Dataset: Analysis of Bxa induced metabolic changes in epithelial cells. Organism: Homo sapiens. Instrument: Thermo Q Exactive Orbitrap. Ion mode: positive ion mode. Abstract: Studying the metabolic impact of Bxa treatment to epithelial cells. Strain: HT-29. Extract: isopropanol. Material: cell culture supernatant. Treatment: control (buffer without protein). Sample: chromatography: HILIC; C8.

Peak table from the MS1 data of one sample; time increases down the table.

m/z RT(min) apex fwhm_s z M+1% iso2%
235.118 2.24 4.9e4 3 - - -
444.333 2.24 4.8e4 2 1 23 -
335.106 2.24 3.9e4 10 1 21 -
256.227 2.24 3.4e4 2 - - -
352.306 2.24 2.2e4 2 - - -
263.121 2.25 4.6e4 2 - - -
345.202 2.25 3.8e4 7 1 21 -
409.180 2.25 3.1e4 8 1 33 -
173.081 2.25 2.3e4 3 - - -
242.212 2.26 1.7e5 2 1 14 -
273.254 2.26 6.4e4 2 - - -
211.169 2.26 6.0e4 2 - - -
193.159 2.26 5.3e4 2 - - -
258.207 2.26 5.3e4 2 - - -
466.411 2.26 4.3e4 2 1 30 -
175.148 2.26 3.2e4 2 - - -
184.170 2.26 2.5e4 2 - - -
272.222 2.26 2.5e4 2 - - -
254.212 2.26 2.4e4 2 - - -
128.107 2.26 2.4e4 2 - - -
250.178 2.26 2.1e4 2 - - -
532.932 2.26 2.1e4 3 - - -
393.202 2.26 2.0e4 9 - - -
353.117 2.26 2.0e5 6 1 17 4
214.180 2.26 1.3e5 2 1 10 -
452.395 2.26 9.3e4 4 1 26 -
289.249 2.26 6.1e4 2 1 15 -
191.128 2.26 5.8e4 2 - - -
550.163 2.26 4.6e4 2 1 28 -
209.154 2.26 3.3e4 17 - - -
115.075 2.26 3.1e4 3 - - -
383.095 2.26 3.0e4 2 - - -
272.259 2.26 2.2e4 2 - - -
301.118 2.27 4.1e4 3 - - -
495.992 2.27 3.1e4 2 - - -
252.217 2.27 2.7e4 3 - - -
400.122 2.27 2.7e4 3 - - -
573.238 2.27 2.3e4 3 - - -
183.138 2.27 2.3e4 2 - - -
266.173 2.27 2.2e4 2 - - -
225.112 2.27 2.1e4 5 - - -
708.512 2.27 2.0e4 5 1 44 -
231.072 2.27 1.2e5 2 1 7 -
212.165 2.27 1.2e5 2 1 12 -
230.175 2.27 8.5e4 2 - - -
285.133 2.27 6.9e4 4 1 15 -
279.094 2.27 6.0e4 2 - - -
731.102 2.27 5.0e4 2 1 46 -
323.106 2.27 4.9e4 14 - - -
343.188 2.27 4.5e4 2 - - -
280.118 2.27 4.2e4 11 1 21 -
393.020 2.27 3.7e4 10 - - -
218.154 2.27 3.6e4 2 - - -
576.536 2.27 2.9e4 3 1 37 -
199.046 2.27 2.3e4 3 - - -
365.106 2.27 2.1e4 8 - - -
131.107 2.28 1.1e5 3 1 7 -
188.067 2.28 8.5e4 3 - - -
224.186 2.28 7.0e4 3 - - -
73.065 2.28 5.2e4 3 - - -
229.141 2.28 4.8e4 3 - - -
156.040 2.28 3.6e4 3 - - -
753.084 2.28 2.2e4 11 - - -
105.033 2.28 2.0e5 7 1 6 -
424.364 2.28 1.2e5 5 1 24 -
186.149 2.28 4.4e4 5 - - -
159.065 2.28 3.2e4 5 - - -
252.087 2.28 2.5e4 12 - - -
548.504 2.29 8.9e4 12 1 39 8
198.149 2.30 5.6e4 3 - - -
216.159 2.30 2.4e4 4 - - -
118.065 2.31 7.2e4 9 1 11 -
196.060 2.31 2.4e4 9 - - -
502.374 2.31 3.5e4 5 1 31 -
200.089 2.31 2.8e4 5 - - -
174.051 2.31 2.1e4 6 - - -
178.107 2.32 2.8e4 5 - - -
296.128 2.32 2.4e4 9 - - -
399.028 2.33 4.1e4 26 - - -
173.137 2.33 3.5e4 7 - - -
355.053 2.33 2.9e4 2 - - -
102.055 2.33 2.5e4 5 - - -
488.359 2.33 2.4e4 7 1 38 -
109.101 2.34 6.0e4 7 - - -
173.117 2.34 3.2e4 7 - - -
155.107 2.34 5.6e4 8 - - -
149.027 2.35 1.9e4 4 - - -
428.265 2.36 1.9e4 6 - - -
171.149 2.36 8.6e4 52 1 10 -
400.233 2.38 1.8e5 5 1 21 -
239.139 2.38 6.1e4 7 - - -
232.118 2.38 2.1e4 24 - - -
215.125 2.39 3.0e4 9 - - -
273.168 2.39 6.0e4 9 - - -
91.054 2.40 1.3e5 11 - - -
355.051 2.40 3.0e4 13 - - -
387.156 2.40 2.4e4 7 - - -
120.081 2.40 2.3e4 15 - - -
170.118 2.42 3.3e4 9 - - -
194.087 2.44 2.9e4 1 - - -
680.481 2.45 4.5e4 46 1 48 -
158.118 2.45 3.4e4 77 - - -
245.983 2.46 1.9e4 13 - - -
416.228 2.46 2.6e4 6 1 24 -
664.458 2.47 2.8e4 45 - - -
289.080 2.47 2.2e4 14 - - -
233.092 2.47 1.9e4 14 - - -
252.189 2.49 2.8e4 13 - - -
380.164 2.51 9.1e4 9 1 19 -
663.454 2.52 5.2e4 46 - - -
643.226 2.53 4.5e4 19 - - -
176.071 2.54 1.5e5 12 - - -
247.108 2.54 3.8e4 12 - - -
357.088 2.54 2.1e4 8 - - -
268.101 2.55 8.2e4 14 - - -
337.102 2.56 2.0e4 11 - - -
117.091 2.57 5.2e4 13 - - -
355.051 2.57 2.9e4 6 1 20 -
194.147 2.57 2.1e4 11 - - -
120.044 2.57 1.3e5 15 - - -
179.128 2.58 1.0e5 13 1 10 -
355.077 2.58 2.3e4 7 - - -
130.050 2.58 4.2e4 13 - - -
546.401 2.58 2.5e4 13 - - -
215.125 2.58 2.4e4 13 - - -
468.390 2.59 6.2e4 18 - - -
151.006 2.59 4.7e4 14 - - -
295.048 2.59 4.0e4 15 - - -
309.227 2.59 3.2e4 15 - - -
194.048 2.59 2.1e4 6 - - -
223.027 2.59 4.7e4 14 - - -
210.076 2.59 2.1e4 10 - - -
210.170 2.61 2.0e4 13 - - -
144.048 2.62 3.7e4 9 - - -
355.052 2.62 2.4e4 9 - - -
142.123 2.63 2.5e4 10 - - -
200.092 2.65 6.5e4 14 - - -
218.102 2.65 3.1e4 11 - - -
355.053 2.65 2.1e4 6 - - -
309.127 2.66 4.0e4 28 - - -
220.111 2.66 3.5e4 5 - - -
202.107 2.69 1.3e5 4 - - -
202.086 2.69 6.6e4 9 1 12 -
127.050 2.70 2.9e4 24 - - -
259.189 2.71 8.3e4 8 1 14 -
220.111 2.71 5.5e4 3 - - -
220.111 2.73 7.5e4 7 - - -
202.107 2.73 1.8e5 3 - - -
220.107 2.76 2.2e4 3 - - -
326.125 2.77 1.9e4 17 - - -
485.194 2.78 4.5e4 29 - - -
317.139 2.78 1.1e5 26 1 10 -
237.170 2.78 3.1e4 20 1 17 -
307.111 2.79 5.7e4 19 - - -
165.112 2.79 4.8e4 15 - - -
325.122 2.80 1.1e5 19 - - -
242.100 2.81 1.6e5 8 - - -
484.191 2.81 1.7e5 29 - - -
192.052 2.81 9.2e4 11 - - -
150.058 2.81 2.0e4 20 - - -
363.194 2.82 4.6e4 22 1 24 -
220.130 2.84 2.4e4 4 - - -
177.043 2.85 1.5e5 2 - - -
203.111 2.85 3.4e4 10 - - -
184.097 2.86 1.2e5 13 - - -
90.055 2.87 9.1e4 15 - - -
447.215 2.88 6.5e4 7 1 26 -
221.116 2.88 3.4e4 2 - - -
461.211 2.88 2.0e4 7 - - -
221.115 2.91 3.6e4 7 - - -
222.124 2.91 2.6e4 7 - - -
220.127 2.93 4.1e4 6 - - -
192.052 2.94 9.5e4 3 - - -
319.139 2.94 5.5e4 28 - - -
324.092 2.96 6.9e4 22 - - -
196.170 2.97 1.9e5 3 - - -
113.034 2.97 2.3e4 13 - - -
195.088 2.99 2.1e4 9 - - -
196.170 3.01 1.9e5 3 - - -
86.060 3.01 1.0e5 2 - - -
262.104 3.01 5.8e4 10 - - -
246.114 3.02 6.1e4 28 1 14 -
203.081 3.02 1.0e5 3 - - -
238.107 3.03 1.9e4 13 - - -
321.091 3.04 2.3e4 7 1 22 -
196.170 3.06 2.0e5 4 - - -
392.052 3.06 2.1e4 31 - - -
100.076 3.06 4.8e4 26 - - -
472.556 3.08 2.0e4 16 - - -
128.071 3.08 4.4e4 7 - - -
196.170 3.10 1.9e5 2 - - -
203.081 3.12 1.1e5 6 - - -
203.081 3.14 1.1e5 1 - - -
114.091 3.15 1.7e5 2 - - -
146.081 3.16 2.0e5 18 - - -
179.041 3.16 1.6e5 23 - - -
266.104 3.19 4.0e4 12 - - -
195.088 3.19 2.1e4 29 - - -
172.097 3.22 3.2e4 15 - - -
203.081 3.24 1.1e5 7 - - -
160.076 3.27 1.3e5 12 1 11 -
124.087 3.27 9.9e4 8 1 9 -
285.098 3.27 1.9e4 31 - - -
158.027 3.28 7.1e4 14 - - -
196.170 3.28 2.0e5 4 - - -
159.051 3.30 1.2e5 23 - - -
116.045 3.30 3.4e4 21 - - -
86.060 3.32 1.8e5 4 - - -
124.087 3.32 1.2e5 3 - - -
196.170 3.34 1.9e5 7 - - -
176.078 3.34 4.8e4 22 - - -
149.931 3.34 3.7e4 19 - - -
124.039 3.34 2.1e4 10 - - -
192.052 3.35 1.0e5 25 - - -
124.087 3.36 1.2e5 6 - - -
115.095 3.36 1.2e5 3 - - -
190.957 3.36 2.5e4 17 - - -
188.958 3.37 2.8e4 17 - - -
250.988 3.37 1.3e5 80 - - -
147.931 3.37 3.8e4 17 - - -
203.081 3.38 1.1e5 6 - - -
211.071 3.39 3.8e4 19 - - -
123.055 3.44 6.3e4 1 - - -
335.106 3.45 3.7e4 21 1 25 -
209.153 3.45 2.2e4 17 - - -
247.093 3.46 4.3e4 19 - - -
115.050 3.47 3.5e4 17 - - -
196.170 3.47 1.9e5 3 - - -
418.554 3.47 2.3e4 35 - - -
192.052 3.49 1.2e5 13 1 8 -
137.046 3.50 2.0e5 12 1 6 -
203.081 3.52 9.2e4 15 - - -
211.189 3.53 1.2e5 11 1 9 -
548.504 3.54 4.1e4 50 - - -
80.049 3.55 4.8e4 5 - - -
137.046 3.56 1.7e5 6 - - -
285.083 3.59 6.1e4 22 - - -
153.041 3.60 1.5e5 21 - - -
192.052 3.60 1.1e5 3 - - -
124.052 3.61 8.4e4 13 - - -
80.049 3.61 5.0e4 9 - - -
138.066 3.64 1.9e4 14 - - -
137.046 3.64 1.2e5 3 - - -
192.052 3.68 1.0e5 3 - - -
151.096 3.71 1.2e5 4 - - -
173.078 3.73 2.6e4 15 - - -
296.115 3.74 4.0e4 16 - - -
192.052 3.76 1.1e5 24 - - -
168.123 3.76 2.1e4 15 - - -
151.096 3.80 1.5e5 7 - - -
89.060 3.80 2.2e4 17 - - -
196.170 3.80 1.8e5 7 - - -
203.081 3.81 1.0e5 6 - - -
530.187 3.82 2.6e4 41 - - -
469.393 3.82 1.9e4 28 - - -
496.421 3.82 4.2e4 64 - - -
313.105 3.83 3.8e4 20 1 19 -
545.207 3.83 2.6e4 25 - - -
482.406 3.83 1.1e5 82 - - -
355.113 3.84 1.9e4 31 - - -
151.096 3.84 1.4e5 4 - - -
139.050 3.85 6.8e4 2 - - -
687.216 3.86 1.4e5 7 1 36 8
483.409 3.86 3.3e4 45 - - -
669.205 3.87 2.5e4 4 1 36 -
203.081 3.89 1.0e5 13 - - -
196.170 3.90 1.7e5 2 - - -
146.060 3.90 2.9e4 11 - - -
433.315 3.91 2.2e4 12 - - -
121.040 3.92 1.3e5 9 1 7 -
139.050 3.92 1.1e5 4 - - -
609.058 3.92 4.4e4 39 - - -
354.120 3.94 7.3e4 30 1 9 -
414.301 3.94 4.8e4 13 - - -
530.176 3.94 2.6e4 25 - - -
450.322 3.94 6.1e4 14 - - -
196.170 3.95 1.7e5 3 - - -
139.050 3.95 1.2e5 2 1 8 -
432.311 3.95 7.0e4 13 - - -
607.061 3.96 7.9e4 41 - - -
420.551 3.98 3.2e4 35 - - -
196.170 3.99 1.7e5 2 - - -
472.556 3.99 3.4e4 29 - - -
471.557 4.00 2.9e4 37 - - -
166.097 4.00 2.4e4 44 - - -
470.559 4.00 1.9e4 32 - - -
302.071 4.00 3.0e4 31 - - -
158.081 4.02 5.7e4 13 - - -
544.175 4.03 5.7e4 25 - - -
369.112 4.03 4.0e4 22 1 19 -
664.058 4.03 2.0e4 40 - - -
718.059 4.04 4.2e4 45 - - -
499.058 4.04 2.0e5 88 - - -
246.080 4.04 2.9e4 16 - - -
195.123 4.05 8.3e4 2 - - -
155.045 4.06 2.3e4 15 - - -
209.056 4.06 9.3e4 16 - - -
603.067 4.06 4.7e4 38 - - -
540.448 4.06 4.5e4 38 1 36 10
179.045 4.06 2.2e4 14 - - -
394.049 4.07 2.2e4 37 - - -
196.170 4.07 1.7e5 4 - - -
605.064 4.07 9.0e4 39 - - -
395.048 4.07 8.6e4 41 - - -
389.057 4.07 7.4e4 43 - - -
723.053 4.07 2.3e4 53 - - -
450.048 4.08 5.1e4 49 - - -
391.054 4.08 1.8e5 41 - - -
660.064 4.08 5.5e4 40 1 11 -
392.052 4.08 3.4e4 33 - - -
160.043 4.10 1.0e5 2 - - -
714.066 4.11 1.3e5 61 - - -
512.416 4.11 6.9e4 35 - - -
662.061 4.11 4.0e4 41 - - -
527.435 4.11 3.8e4 35 - - -
656.070 4.12 2.9e4 40 - - -
169.036 4.12 7.3e4 2 - - -
418.554 4.12 4.1e4 39 - - -
473.554 4.12 2.8e4 35 - - -
526.432 4.13 1.2e5 37 - - -
555.056 4.14 9.7e4 50 - - -
364.552 4.14 4.7e4 40 - - -
513.420 4.14 1.9e4 34 - - -
393.051 4.14 1.6e5 41 - - -
123.055 4.14 1.6e5 2 - - -
501.055 4.14 1.4e5 46 1 8 -
397.045 4.14 3.0e4 40 - - -
658.067 4.15 4.8e4 42 - - -
217.105 4.15 2.8e4 13 - - -
716.026 4.15 1.9e4 43 - - -
123.055 4.17 1.4e5 1 - - -
380.164 4.19 3.9e4 4 1 18 -
123.055 4.19 1.2e5 2 - - -
349.086 4.19 3.7e4 4 1 19 -
289.101 4.19 2.8e4 3 - - -
442.060 4.20 6.8e4 47 - - -
114.037 4.20 3.3e4 4 - - -
291.038 4.20 1.9e4 47 - - -
365.551 4.21 5.2e4 41 - - -
367.548 4.21 3.3e4 36 - - -
363.554 4.21 2.5e4 40 - - -
570.458 4.22 9.4e4 28 1 31 -
584.474 4.22 3.5e4 28 - - -
707.076 4.22 1.3e5 107 1 10 -
366.549 4.22 4.6e4 39 - - -
503.052 4.23 6.9e4 46 - - -
79.452 4.23 2.0e4 107 - - -
289.041 4.23 1.1e5 61 - - -
721.056 4.23 8.4e4 106 - - -
79.229 4.23 3.5e4 65 - - -
79.451 4.23 2.9e4 52 - - -
79.008 4.23 2.9e4 93 - - -
123.055 4.24 1.0e5 8 - - -
556.055 4.25 7.2e4 45 - - -
497.061 4.25 1.5e5 47 - - -
79.008 4.25 2.1e4 107 - - -
130.159 4.26 5.9e4 19 - - -
495.063 4.26 5.8e4 45 - - -
444.057 4.26 1.9e5 65 - - -
505.049 4.26 2.3e4 42 - - -
608.060 4.26 2.2e4 38 - - -
556.442 4.27 5.6e4 28 - - -
285.083 4.27 3.2e4 12 - - -
628.500 4.27 2.3e4 41 - - -
558.052 4.27 1.9e4 40 - - -
554.058 4.27 1.8e5 47 - - -
710.071 4.27 5.8e4 43 - - -
337.052 4.27 4.9e4 41 - - -
153.041 4.27 3.9e4 11 - - -
353.048 4.27 3.4e4 28 - - -
296.135 4.28 3.3e4 10 - - -
169.036 4.29 1.7e5 14 - - -
716.062 4.29 8.7e4 62 - - -
71.037 4.29 3.6e4 16 - - -
79.230 4.29 2.5e4 107 - - -
100.076 4.29 5.3e4 8 - - -
88.064 4.29 3.0e4 54 - - -
448.051 4.30 1.4e5 59 1 11 -
557.053 4.30 2.2e4 43 - - -
553.059 4.30 1.9e5 52 - - -
551.062 4.30 1.4e5 48 - - -
712.069 4.30 1.3e5 59 - - -
550.064 4.30 1.1e5 41 - - -
606.063 4.30 3.5e4 41 - - -
549.065 4.30 2.5e4 42 - - -
417.556 4.31 3.0e4 40 - - -
419.553 4.31 4.4e4 40 - - -
344.042 4.32 5.6e4 69 - - -
288.281 4.32 2.0e4 6 - - -
447.053 4.33 4.7e4 37 - - -
312.547 4.33 3.0e4 28 - - -
604.066 4.33 2.0e4 27 - - -
614.484 4.33 7.2e4 24 1 36 9
600.469 4.33 4.9e4 35 1 35 -
687.216 4.33 4.3e4 4 1 35 -
341.046 4.33 4.0e4 39 - - -
311.549 4.33 3.2e4 46 - - -
196.170 4.34 1.5e5 3 - - -
353.117 4.34 5.0e4 6 1 22 -
158.027 4.34 8.4e4 53 - - -
